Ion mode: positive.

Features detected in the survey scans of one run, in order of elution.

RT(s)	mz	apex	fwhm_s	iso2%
1009	677.700	8.1e0	3	-
1009	594.597	4.1e1	7	-
1009	562.528	3.1e1	4	-
1009	643.579	2.0e1	13	-
1009	600.547	1.4e1	4	-
1010	182.189	2.7e1	2	-
1010	601.545	2.2e1	5	-
1010	542.108	1.1e1	5	-
1010	517.282	1.1e1	3	-
1010	414.277	4.4e1	5	-
1010	585.501	1.4e1	4	-
1010	712.678	1.2e1	5	-
1011	630.588	2.7e1	5	-
1011	662.636	2.4e1	4	-
1011	603.568	2.2e1	6	-
1011	673.654	1.9e1	5	-
1011	170.099	1.2e1	7	-
1011	467.450	5.1e0	4	-
1011	557.479	1.1e1	4	-
1011	713.624	9.1e0	4	-
1012	644.613	2.8e1	7	-
1012	559.492	2.0e1	4	-
1012	574.519	1.8e1	4	-
1012	553.551	2.0e1	8	-
1012	721.633	1.5e1	3	-
1012	545.488	1.5e1	5	-
1012	714.677	1.3e1	5	-
1013	620.599	4.1e1	8	-
1013	520.491	1.5e1	7	-
1013	503.418	1.3e1	4	-
1013	449.368	8.1e0	6	-
1013	434.358	6.1e0	7	-
1013	621.617	2.7e1	3	-
1013	524.523	2.1e1	7	-
1013	102.092	1.8e1	4	-
1013	511.508	1.2e1	5	-
1014	616.570	3.5e1	10	-
1014	646.609	3.0e1	3	-
1014	648.644	2.9e1	7	-
1014	595.581	2.6e1	6	-
